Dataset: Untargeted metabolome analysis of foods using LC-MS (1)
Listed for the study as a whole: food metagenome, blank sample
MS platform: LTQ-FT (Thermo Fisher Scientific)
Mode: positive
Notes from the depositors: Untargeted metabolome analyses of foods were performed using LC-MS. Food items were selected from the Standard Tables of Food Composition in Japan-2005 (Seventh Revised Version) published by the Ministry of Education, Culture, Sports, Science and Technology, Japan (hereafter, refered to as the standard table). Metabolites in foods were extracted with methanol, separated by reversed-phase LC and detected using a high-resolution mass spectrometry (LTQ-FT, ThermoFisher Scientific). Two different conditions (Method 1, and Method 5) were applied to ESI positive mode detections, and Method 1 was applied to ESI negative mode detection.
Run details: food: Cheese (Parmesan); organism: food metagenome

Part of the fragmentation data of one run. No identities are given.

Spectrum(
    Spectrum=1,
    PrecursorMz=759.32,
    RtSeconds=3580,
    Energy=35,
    mass_to_charge=[442.524,513.319,587.514,663.073,671.103,708.997,709.709,714.583,729.170,732.486,734.556,736.181,736.884,739.956,744.002,744.982,747.574,748.657],
    y=[22,34,33,41,25,52,29,29,81,74,30,64,32,100,30,30,98,42]
)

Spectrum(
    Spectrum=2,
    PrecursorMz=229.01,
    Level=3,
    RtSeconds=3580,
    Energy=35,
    mass_to_charge=[200.998],
    y=[100]
)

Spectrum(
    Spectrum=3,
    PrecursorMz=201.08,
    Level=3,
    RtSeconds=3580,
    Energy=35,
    mass_to_charge=[69.969,85.912,86.987,132.045,143.613,144.904,183.140],
    y=[5,100,94,7,6,13,7]
)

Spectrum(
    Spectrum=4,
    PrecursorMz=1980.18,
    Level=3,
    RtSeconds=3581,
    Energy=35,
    mass_to_charge=[1871.465,1888.868,1890.432,1898.663,1916.508,1920.796,1944.346,1953.962,1957.510,1964.588,1965.576,1967.282,1969.053,1973.137,1974.481,1975.420,1977.477,1978.580],
    y=[9,21,10,11,84,100,12,17,29,17,10,24,14,15,49,22,8,26]
)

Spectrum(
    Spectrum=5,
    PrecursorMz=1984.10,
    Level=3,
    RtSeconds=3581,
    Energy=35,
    mass_to_charge=[1766.998,1865.423,1890.761,1892.218,1908.624,1921.236,1937.888,1940.152,1949.269,1952.345,1955.431,1963.688,1967.701,1968.630,1972.528,1975.003,1976.087,1976.952],
    y=[32,20,19,23,100,26,11,11,43,21,55,38,12,46,10,20,29,82]
)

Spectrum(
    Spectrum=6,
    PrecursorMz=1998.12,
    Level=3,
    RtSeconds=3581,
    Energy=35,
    mass_to_charge=[1777.021,1879.856,1913.477,1916.224,1931.068,1934.042,1936.042,1938.499,1950.074,1958.946,1964.596,1965.913,1972.235,1981.130,1983.107,1984.733,1992.412,1993.522],
    y=[11,10,10,15,10,34,68,100,14,25,10,10,19,37,21,8,11,14]
)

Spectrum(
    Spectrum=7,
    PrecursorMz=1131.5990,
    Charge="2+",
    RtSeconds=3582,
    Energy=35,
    mass_to_charge=[1905.795,1933.705,1944.011,1949.234,1959.221,1961.699,1962.599,1974.748,1981.750,1983.540,1986.074,1987.831,1988.945,1991.042,1993.451,1994.461,1998.527,1999.759],
    y=[16,13,12,17,29,10,31,13,14,49,29,100,12,47,15,8,14,9]
)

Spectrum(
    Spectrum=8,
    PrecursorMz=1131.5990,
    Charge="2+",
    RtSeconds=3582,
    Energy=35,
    mass_to_charge=[1098.259,1158.745,1269.815,1864.226,1889.358,1922.248,1946.316,1950.457,1953.642,1968.499,1972.793,1974.984,1982.453,1986.379,1993.457,1994.863,1997.386,1999.850],
    y=[7,6,7,57,7,7,10,14,10,100,10,27,9,7,11,20,20,7]
)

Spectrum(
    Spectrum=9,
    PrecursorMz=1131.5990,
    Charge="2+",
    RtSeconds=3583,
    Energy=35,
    mass_to_charge=[1220.509,1891.907,1923.855,1924.655,1941.195,1943.705,1948.160,1961.311,1963.775,1970.215,1972.161,1977.646,1978.611,1980.645,1987.147,1989.063,1991.389,1997.269],
    y=[9,16,12,28,12,14,12,9,12,9,91,41,100,17,9,25,8,10]
)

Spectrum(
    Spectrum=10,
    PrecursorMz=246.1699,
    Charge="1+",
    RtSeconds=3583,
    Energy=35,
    mass_to_charge=[131.933,200.006,201.104,229.135],
    y=[5,11,80,100]
)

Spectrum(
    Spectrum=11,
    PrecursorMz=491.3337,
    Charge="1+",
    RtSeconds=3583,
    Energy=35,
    mass_to_charge=[199.254,205.019,213.185,245.202,249.097,287.049,312.714,325.856,351.166,359.076,374.244,375.129,378.864,404.277,421.780,433.257,436.889,447.453],
    y=[34,26,18,41,29,28,43,100,42,18,29,67,36,27,59,30,18,81]
)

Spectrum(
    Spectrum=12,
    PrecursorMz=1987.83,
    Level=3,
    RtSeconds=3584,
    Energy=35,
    mass_to_charge=[1860.580,1865.767,1874.643,1879.715,1888.857,1895.669,1896.562,1917.442,1949.250,1967.922,1968.844,1970.668,1972.005,1976.888,1978.852,1982.304,1984.268,1985.450],
    y=[6,11,26,7,5,5,14,5,21,21,7,35,8,5,15,8,9,100]
)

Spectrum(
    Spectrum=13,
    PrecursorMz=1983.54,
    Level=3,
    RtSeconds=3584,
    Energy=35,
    mass_to_charge=[1796.601,1915.099,1926.341,1930.273,1945.111,1947.118,1948.421,1949.908,1955.083,1957.154,1961.060,1962.900,1964.865,1965.608,1966.279,1974.082,1975.982,1980.828],
    y=[16,42,10,29,9,100,18,9,72,9,35,97,11,11,35,41,9,15]
)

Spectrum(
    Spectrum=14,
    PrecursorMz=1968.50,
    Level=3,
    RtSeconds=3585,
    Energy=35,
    mass_to_charge=[749.643,1892.134,1895.778,1897.644,1900.908,1908.413,1910.100,1914.224,1917.111,1922.593,1932.560,1945.208,1948.626,1949.934,1950.898,1956.328,1957.125,1963.838],
    y=[9,15,23,52,10,11,100,17,18,36,16,15,12,35,33,14,27,11]
)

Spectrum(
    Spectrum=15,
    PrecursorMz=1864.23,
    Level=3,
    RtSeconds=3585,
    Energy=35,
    mass_to_charge=[1182.446,1358.713,1522.468,1528.344,1544.388,1701.896,1774.521,1793.757,1820.645,1824.313,1825.715,1832.888,1838.327,1846.951,1852.058,1857.531,1861.082,1861.932],
    y=[11,56,34,11,32,25,74,15,33,96,11,66,100,15,10,13,85,12]
)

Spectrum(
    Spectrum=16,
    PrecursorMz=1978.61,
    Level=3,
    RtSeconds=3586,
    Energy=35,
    mass_to_charge=[1835.579,1872.054,1882.417,1888.596,1899.475,1906.751,1923.008,1934.254,1942.133,1945.357,1947.895,1948.848,1952.445,1955.610,1959.160,1960.174,1963.834,1965.713],
    y=[30,11,9,16,8,100,7,9,26,26,14,29,12,14,9,10,17,15]
)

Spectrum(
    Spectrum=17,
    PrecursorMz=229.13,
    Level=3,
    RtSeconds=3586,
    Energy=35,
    mass_to_charge=[200.301,201.146],
    y=[12,100]
)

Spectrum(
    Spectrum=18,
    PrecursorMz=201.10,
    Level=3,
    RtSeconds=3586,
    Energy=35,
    mass_to_charge=[86.005,86.967,132.421,143.673,145.004,182.273,183.115],
    y=[100,67,10,4,18,8,17]
)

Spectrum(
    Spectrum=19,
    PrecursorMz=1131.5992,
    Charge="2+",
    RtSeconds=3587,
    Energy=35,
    mass_to_charge=[735.484,806.459,1456.841,1527.869,1891.469,1897.191,1931.017,1947.960,1954.501,1961.279,1963.118,1976.460,1977.274,1981.331,1982.201,1986.319,1994.737,1996.990],
    y=[45,25,100,75,39,44,29,42,28,55,51,53,49,32,35,25,45,36]
)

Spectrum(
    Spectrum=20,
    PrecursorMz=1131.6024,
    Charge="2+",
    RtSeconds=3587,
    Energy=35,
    mass_to_charge=[1900.670,1936.203,1939.203,1956.450,1958.493,1959.874,1961.173,1971.721,1976.106,1990.089,1992.299,1995.508],
    y=[59,17,25,18,18,6,4,28,4,8,100,18]
)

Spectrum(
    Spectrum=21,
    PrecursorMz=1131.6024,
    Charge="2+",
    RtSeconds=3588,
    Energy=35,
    mass_to_charge=[1162.932,1456.922,1457.895,1527.822,1528.918,1938.364,1941.494,1951.590,1959.199,1960.403,1968.888,1971.718,1972.742,1976.406,1981.424,1984.859,1987.899,1990.687],
    y=[8,10,20,9,9,18,58,24,10,9,27,14,14,40,20,22,43,100]
)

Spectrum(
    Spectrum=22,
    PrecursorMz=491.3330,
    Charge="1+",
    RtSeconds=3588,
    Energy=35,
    mass_to_charge=[234.103,245.140,246.144,253.196,264.917,291.171,300.281,303.007,326.282,342.135,352.997,368.668,382.430,444.229,464.091,468.410,472.892,473.679],
    y=[49,69,100,31,25,64,38,40,50,44,95,61,24,23,17,46,32,62]
)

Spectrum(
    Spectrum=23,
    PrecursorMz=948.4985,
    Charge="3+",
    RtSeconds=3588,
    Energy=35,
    mass_to_charge=[923.459,1026.449,1050.830,1863.772,1910.821,1923.210,1926.940,1943.259,1958.439,1963.682,1965.003,1966.470,1974.418,1976.719,1978.405,1985.949,1988.592,1995.833],
    y=[20,10,10,35,19,10,13,31,10,34,30,10,27,11,12,12,11,100]
)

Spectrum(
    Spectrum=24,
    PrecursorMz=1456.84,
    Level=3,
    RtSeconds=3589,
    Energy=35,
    mass_to_charge=[1357.833,1428.921],
    y=[10,100]
)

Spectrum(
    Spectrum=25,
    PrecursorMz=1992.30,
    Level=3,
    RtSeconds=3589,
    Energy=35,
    mass_to_charge=[1907.133,1924.655,1936.226,1942.442,1943.130,1945.518,1946.286,1951.445,1958.857,1968.660,1972.642,1974.641,1982.498,1983.965,1986.043,1987.936,1989.805,1990.753],
    y=[6,5,14,8,13,12,8,4,100,4,5,9,11,6,5,13,18,4]
)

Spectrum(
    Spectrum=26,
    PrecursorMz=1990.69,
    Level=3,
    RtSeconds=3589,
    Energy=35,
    mass_to_charge=[1863.687,1899.797,1943.130,1945.333,1947.233,1952.712,1957.358,1959.104,1960.884,1963.170,1968.197,1974.953,1977.961,1980.067,1981.251,1982.646,1988.390,1989.104],
    y=[10,17,26,10,11,36,18,24,100,14,12,17,11,51,22,88,60,22]
)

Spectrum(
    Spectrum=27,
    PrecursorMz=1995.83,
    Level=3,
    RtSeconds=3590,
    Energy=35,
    mass_to_charge=[1840.333,1921.174,1923.288,1927.892,1930.662,1948.280,1954.041,1956.461,1966.298,1970.420,1972.842,1982.476,1986.108,1987.261,1988.320,1991.816,1993.328],
    y=[5,10,16,4,5,19,7,16,4,33,46,47,13,41,8,100,4]
)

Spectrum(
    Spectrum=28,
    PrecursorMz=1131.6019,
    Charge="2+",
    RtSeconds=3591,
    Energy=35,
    mass_to_charge=[806.479,1456.907,1457.814,1811.006,1888.766,1913.282,1920.963,1931.059,1954.232,1958.242,1965.492,1967.617,1969.045,1970.760,1973.073,1979.422,1980.153,1995.099],
    y=[11,16,10,38,13,34,16,14,75,78,30,56,16,9,10,100,12,19]
)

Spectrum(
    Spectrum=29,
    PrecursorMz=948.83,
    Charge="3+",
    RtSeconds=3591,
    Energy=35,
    mass_to_charge=[923.490,990.971,1026.596,1311.069,1909.152,1916.830,1927.777,1944.723,1953.681,1957.391,1966.131,1968.214,1980.972,1981.831,1982.668,1988.365,1989.765,1997.369],
    y=[12,5,9,6,16,11,5,20,10,46,8,8,15,17,7,12,16,100]
)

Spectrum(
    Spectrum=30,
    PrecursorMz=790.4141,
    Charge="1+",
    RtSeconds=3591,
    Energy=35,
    mass_to_charge=[544.223,545.372,772.070],
    y=[37,100,4]
)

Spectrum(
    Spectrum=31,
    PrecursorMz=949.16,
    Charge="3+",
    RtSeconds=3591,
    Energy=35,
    mass_to_charge=[792.432,868.069,923.652,991.128,1026.599,1310.980,1832.269,1844.859,1912.255,1921.285,1934.237,1942.357,1953.134,1959.964,1969.870,1972.928,1987.334,1995.216],
    y=[21,24,100,87,91,28,15,38,29,15,32,26,82,27,33,20,45,38]
)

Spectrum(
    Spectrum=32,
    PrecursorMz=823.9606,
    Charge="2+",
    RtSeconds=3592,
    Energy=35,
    mass_to_charge=[583.485,724.998,774.466,777.967,792.860,806.269,850.173,893.223,899.095,927.012,933.807,944.144,947.419,952.252,977.689,1005.505,1064.568,1252.625],
    y=[35,42,69,26,39,69,22,26,25,25,28,100,23,24,22,25,39,27]
)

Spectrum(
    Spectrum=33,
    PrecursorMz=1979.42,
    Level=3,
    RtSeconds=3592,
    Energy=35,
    mass_to_charge=[1824.904,1850.260,1892.482,1896.969,1917.605,1925.826,1943.079,1944.384,1950.991,1954.402,1955.457,1956.058,1960.895,1963.910,1969.749,1971.966,1974.451,1976.396],
    y=[38,32,66,16,28,97,81,64,86,50,17,17,16,56,48,81,20,100]
)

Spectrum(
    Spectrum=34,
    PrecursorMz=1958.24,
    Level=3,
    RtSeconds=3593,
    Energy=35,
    mass_to_charge=[584.455,1808.370,1817.004,1820.915,1893.248,1898.054,1906.608,1907.945,1910.778,1918.256,1922.405,1931.477,1934.994,1936.035,1941.262,1942.284,1951.503,1954.523],
    y=[6,15,6,88,6,42,20,6,15,23,6,5,52,9,100,6,7,21]
)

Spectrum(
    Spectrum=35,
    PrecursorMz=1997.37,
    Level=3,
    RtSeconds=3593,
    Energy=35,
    mass_to_charge=[1891.565,1915.376,1929.344,1933.091,1936.680,1946.789,1950.436,1970.747,1979.013,1980.538,1982.679,1983.777,1985.526,1988.723,1989.433,1992.005,1994.991],
    y=[4,100,17,9,10,4,5,10,7,13,97,5,10,6,14,6,32]
)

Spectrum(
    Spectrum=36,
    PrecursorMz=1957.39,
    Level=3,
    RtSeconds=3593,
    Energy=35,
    mass_to_charge=[1739.254,1862.858,1876.296,1880.065,1886.057,1888.537,1896.075,1909.638,1922.010,1922.615,1927.825,1929.706,1935.955,1942.409,1946.893,1948.357,1951.603,1952.499],
    y=[100,5,35,4,6,7,38,16,9,9,8,5,6,35,17,88,4,12]
)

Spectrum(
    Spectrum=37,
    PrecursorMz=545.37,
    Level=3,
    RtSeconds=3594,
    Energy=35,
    mass_to_charge=[339.058,340.946,369.283,385.368,387.171,413.121,431.238,441.155,445.368,455.066,457.376,483.185,501.269,527.415],
    y=[7,7,6,9,34,20,100,13,9,6,37,8,54,27]
)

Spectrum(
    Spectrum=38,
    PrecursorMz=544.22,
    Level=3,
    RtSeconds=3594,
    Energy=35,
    mass_to_charge=[223.013,338.183,341.230,430.190,444.369,454.265,482.154,500.023,526.391],
    y=[33,52,18,100,13,54,9,36,30]
)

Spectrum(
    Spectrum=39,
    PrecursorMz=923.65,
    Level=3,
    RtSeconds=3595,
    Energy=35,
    mass_to_charge=[260.652,473.524,717.638,788.580],
    y=[24,100,95,33]
)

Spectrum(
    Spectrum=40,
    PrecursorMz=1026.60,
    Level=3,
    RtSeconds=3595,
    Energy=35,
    mass_to_charge=[449.844,887.014,941.265],
    y=[100,52,75]
)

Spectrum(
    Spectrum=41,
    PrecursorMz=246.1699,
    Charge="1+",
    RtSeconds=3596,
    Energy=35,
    mass_to_charge=[132.018,200.076,227.984],
    y=[10,81,100]
)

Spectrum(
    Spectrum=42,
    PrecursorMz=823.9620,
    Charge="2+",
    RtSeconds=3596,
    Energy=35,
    mass_to_charge=[583.400,682.442,716.040,725.216,765.651,774.580,806.785,809.935,815.152,922.583,923.634,944.261,965.599,1064.602,1065.726,1151.728,1252.657,1253.727],
    y=[33,12,9,38,25,100,15,9,10,28,9,8,16,47,12,10,24,10]
)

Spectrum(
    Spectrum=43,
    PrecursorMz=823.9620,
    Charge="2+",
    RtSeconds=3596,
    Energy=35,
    mass_to_charge=[583.349,626.656,682.355,716.046,724.874,725.546,765.552,774.453,778.327,809.814,896.336,922.636,965.657,1023.587,1064.614,1151.687,1234.767,1252.593],
    y=[27,10,15,8,30,15,15,100,8,12,10,26,17,8,40,24,13,25]
)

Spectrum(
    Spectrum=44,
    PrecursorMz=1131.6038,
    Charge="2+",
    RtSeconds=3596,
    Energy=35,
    mass_to_charge=[1081.705,1212.091,1836.270,1872.227,1880.543,1899.998,1917.489,1927.825,1928.680,1931.810,1945.103,1975.409,1983.511,1985.944,1991.688,1993.097,1995.735,1997.829],
    y=[17,18,18,14,27,19,49,39,14,39,28,51,15,97,76,35,100,72]
)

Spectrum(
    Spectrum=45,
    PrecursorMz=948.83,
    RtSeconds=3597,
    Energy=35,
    mass_to_charge=[668.339,703.302,725.777,750.077,780.132,822.133,827.707,841.185,868.155,877.336,882.866,885.887,887.298,893.367,897.715,922.056,923.476,930.502],
    y=[15,17,15,18,18,20,39,34,13,14,13,33,16,17,17,17,100,33]
)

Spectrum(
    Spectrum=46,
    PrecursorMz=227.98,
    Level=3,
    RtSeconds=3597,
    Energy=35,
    mass_to_charge=[200.053],
    y=[100]
)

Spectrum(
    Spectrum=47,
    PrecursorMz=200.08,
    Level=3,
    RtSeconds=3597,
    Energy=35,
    mass_to_charge=[85.993,143.918,182.214],
    y=[100,18,4]
)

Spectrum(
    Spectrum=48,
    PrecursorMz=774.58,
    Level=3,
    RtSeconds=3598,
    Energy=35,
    mass_to_charge=[298.538,462.284,507.336,527.405,583.571,599.921,626.206,627.064,666.518,675.573,676.377,701.945,710.728,715.989,724.914,756.930,760.498,765.689],
    y=[6,6,4,12,16,6,20,6,13,7,4,24,5,29,100,16,12,37]
)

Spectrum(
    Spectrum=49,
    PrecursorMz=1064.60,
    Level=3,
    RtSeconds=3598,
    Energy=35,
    mass_to_charge=[388.871,521.626,551.021,606.562,624.510,652.548,725.493,802.553,835.457,838.577,866.542,901.550,945.634,1020.594,1029.797,1036.862,1046.568,1047.638],
    y=[9,10,11,13,9,20,17,9,9,27,12,12,16,20,12,16,100,33]
)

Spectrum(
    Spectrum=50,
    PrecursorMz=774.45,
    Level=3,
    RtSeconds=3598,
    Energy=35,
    mass_to_charge=[267.624,296.495,423.619,583.383,626.277,626.912,644.850,706.987,715.993,724.966,741.094,750.655,756.594,757.303,760.518,765.579],
    y=[8,11,5,8,34,30,16,41,34,100,5,9,20,12,70,8]
)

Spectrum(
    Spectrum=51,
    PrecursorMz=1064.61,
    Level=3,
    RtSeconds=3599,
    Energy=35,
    mass_to_charge=[325.004,340.449,496.297,508.255,551.084,569.341,606.271,626.425,634.285,652.557,718.129,725.630,838.518,851.489,1018.560,1020.157,1046.683,1047.592],
    y=[23,12,11,30,13,24,22,27,19,49,14,68,59,13,11,16,100,28]
)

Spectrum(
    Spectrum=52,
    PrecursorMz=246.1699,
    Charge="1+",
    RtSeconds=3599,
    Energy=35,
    mass_to_charge=[132.039,200.002,227.998],
    y=[9,78,100]
)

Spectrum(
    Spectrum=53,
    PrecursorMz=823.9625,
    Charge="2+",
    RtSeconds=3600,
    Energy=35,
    mass_to_charge=[583.409,682.446,725.171,765.584,774.521,806.314,809.352,922.627,923.632,944.411,965.552,977.575,1023.614,1046.670,1064.666,1065.853,1151.603,1252.647],
    y=[44,17,42,22,100,17,7,25,7,9,22,8,7,8,48,9,15,30]
)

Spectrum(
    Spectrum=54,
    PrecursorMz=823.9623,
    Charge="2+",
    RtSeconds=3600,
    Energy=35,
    mass_to_charge=[583.455,682.544,715.964,724.870,725.574,765.487,774.400,806.033,809.628,916.688,922.537,965.547,1023.606,1046.722,1064.617,1151.738,1234.514,1252.715],
    y=[46,10,10,22,19,36,100,14,9,11,47,21,11,15,64,30,12,34]
)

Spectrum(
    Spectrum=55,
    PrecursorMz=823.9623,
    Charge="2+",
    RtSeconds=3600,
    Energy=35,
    mass_to_charge=[583.410,584.429,682.526,725.252,765.817,774.453,775.068,806.544,810.280,814.920,922.530,923.553,965.671,1064.550,1065.676,1151.626,1252.762,1253.788],
    y=[47,16,18,61,31,100,67,20,20,14,29,19,22,51,38,17,27,14]
)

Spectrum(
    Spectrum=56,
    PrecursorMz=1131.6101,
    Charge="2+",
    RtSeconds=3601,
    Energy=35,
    mass_to_charge=[1457.773,1919.613,1923.938,1939.131,1944.107,1955.329,1958.905,1959.723,1961.197,1967.868,1971.071,1977.261,1981.433,1982.969,1983.843,1989.078,1991.685,1999.831],
    y=[4,6,4,28,14,17,15,11,13,9,10,100,11,9,4,9,4,55]
)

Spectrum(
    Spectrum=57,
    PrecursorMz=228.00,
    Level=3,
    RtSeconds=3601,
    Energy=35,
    mass_to_charge=[200.037],
    y=[100]
)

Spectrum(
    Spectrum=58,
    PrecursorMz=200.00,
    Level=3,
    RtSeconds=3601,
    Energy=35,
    mass_to_charge=[85.973,143.789,181.848],
    y=[100,12,4]
)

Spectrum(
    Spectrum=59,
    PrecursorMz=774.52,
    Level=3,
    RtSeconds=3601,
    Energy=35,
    mass_to_charge=[525.459,551.489,583.441,605.046,626.692,653.339,660.945,666.367,673.765,682.853,702.127,715.946,724.766,725.716,736.366,756.868,760.722,765.524],
    y=[10,8,100,7,70,22,22,19,7,8,14,35,88,20,10,32,17,58]
)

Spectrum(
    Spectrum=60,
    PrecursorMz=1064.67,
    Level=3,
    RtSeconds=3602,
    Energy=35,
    mass_to_charge=[465.070,551.562,634.683,653.495,707.312,721.610,725.452,749.474,751.208,838.554,947.373,965.211,1002.661,1020.581,1028.701,1036.728,1046.730,1047.583],
    y=[6,10,12,11,8,8,15,6,8,29,13,7,9,7,18,8,100,14]
)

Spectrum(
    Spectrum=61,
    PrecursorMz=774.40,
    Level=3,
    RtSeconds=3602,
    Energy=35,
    mass_to_charge=[298.358,457.487,583.546,608.562,618.032,626.108,626.822,666.318,675.427,676.719,701.978,716.077,724.958,725.831,756.939,758.427,760.682,765.454],
    y=[8,8,16,7,13,28,48,11,6,9,13,44,100,11,6,4,31,31]
)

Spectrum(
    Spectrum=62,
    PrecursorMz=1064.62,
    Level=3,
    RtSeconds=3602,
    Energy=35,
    mass_to_charge=[298.347,340.326,423.110,448.323,480.077,568.751,608.460,695.639,707.482,709.557,725.472,820.639,838.662,1003.535,1029.697,1036.607,1046.437,1047.664],
    y=[59,32,64,73,30,57,36,66,47,37,51,33,37,29,27,48,100,85]
)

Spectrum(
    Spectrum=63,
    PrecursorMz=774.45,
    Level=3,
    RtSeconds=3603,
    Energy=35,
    mass_to_charge=[298.070,503.474,507.276,543.281,583.718,624.710,626.124,626.934,666.428,667.121,691.605,710.943,715.966,724.942,752.557,756.579,757.482,765.502],
    y=[13,14,18,19,60,20,44,47,11,10,11,32,37,100,28,15,16,79]
)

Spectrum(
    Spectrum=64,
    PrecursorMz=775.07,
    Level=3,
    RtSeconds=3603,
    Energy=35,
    mass_to_charge=[296.212,583.516,609.427,618.288,626.465,627.279,653.611,666.433,696.726,716.696,724.957,725.678,726.322,742.431,752.140,756.996,760.991,766.116],
    y=[20,50,6,13,51,21,21,6,5,59,100,15,6,9,26,24,16,27]
)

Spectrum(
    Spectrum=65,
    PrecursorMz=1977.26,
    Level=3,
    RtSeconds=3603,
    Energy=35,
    mass_to_charge=[1641.610,1892.133,1901.434,1902.586,1912.483,1917.042,1945.442,1958.467,1964.975,1967.183,1970.085,1972.052,1972.842,1974.747],
    y=[4,7,10,9,33,4,13,4,100,32,5,38,6,23]
)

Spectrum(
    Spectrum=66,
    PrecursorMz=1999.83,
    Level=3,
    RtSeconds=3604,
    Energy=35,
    mass_to_charge=[1851.940,1902.826,1903.636,1920.156,1935.535,1938.205,1942.460,1943.638,1945.779,1972.244,1975.736,1976.493,1981.119,1982.406,1985.798,1986.921,1995.525,1996.854],
    y=[27,5,31,23,5,47,8,5,11,5,5,100,7,5,27,5,9,8]
)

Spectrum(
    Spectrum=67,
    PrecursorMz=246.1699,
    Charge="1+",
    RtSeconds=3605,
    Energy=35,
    mass_to_charge=[132.003,200.010,227.987],
    y=[10,83,100]
)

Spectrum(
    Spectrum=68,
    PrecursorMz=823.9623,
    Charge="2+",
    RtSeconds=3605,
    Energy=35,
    mass_to_charge=[583.451,682.454,725.267,765.456,774.386,775.034,806.167,809.375,811.503,850.141,922.520,944.383,965.648,1023.637,1064.573,1065.679,1151.640,1252.690],
    y=[53,16,43,21,100,30,19,12,14,14,43,18,27,12,78,18,20,27]
)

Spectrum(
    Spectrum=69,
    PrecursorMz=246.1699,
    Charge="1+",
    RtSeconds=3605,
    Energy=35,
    mass_to_charge=[200.028,201.114,229.029],
    y=[9,65,100]
)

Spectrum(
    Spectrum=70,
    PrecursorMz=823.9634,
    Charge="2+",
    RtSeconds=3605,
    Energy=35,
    mass_to_charge=[583.409,725.228,765.924,774.390,775.111,806.156,807.150,809.710,810.475,857.304,922.531,923.584,965.572,1064.560,1065.615,1152.679,1252.748,1253.605],
    y=[58,77,58,65,100,16,22,28,15,15,34,20,29,51,38,26,18,22]
)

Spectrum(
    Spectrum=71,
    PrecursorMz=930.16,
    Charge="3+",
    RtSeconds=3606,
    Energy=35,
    mass_to_charge=[735.491,794.439,806.559,874.524,941.396,991.270,1026.482,1027.258,1311.278,1844.755,1873.324,1906.184,1946.935,1951.650,1973.545,1988.197,1991.153,1998.020],
    y=[14,14,13,47,15,48,49,24,20,14,12,11,22,39,23,78,35,100]
)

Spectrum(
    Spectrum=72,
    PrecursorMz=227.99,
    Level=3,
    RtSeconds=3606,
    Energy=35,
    mass_to_charge=[200.024],
    y=[100]
)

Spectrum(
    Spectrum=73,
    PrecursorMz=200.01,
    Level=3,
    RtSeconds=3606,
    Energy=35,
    mass_to_charge=[85.937,143.883],
    y=[100,15]
)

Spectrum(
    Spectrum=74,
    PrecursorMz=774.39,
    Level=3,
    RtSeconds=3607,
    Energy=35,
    mass_to_charge=[298.567,322.716,525.527,583.271,608.712,626.666,666.604,667.501,675.728,715.913,723.468,724.971,726.781,751.568,753.226,757.227,760.680],
    y=[18,19,72,47,13,10,42,20,13,100,19,76,54,6,42,30,23]
)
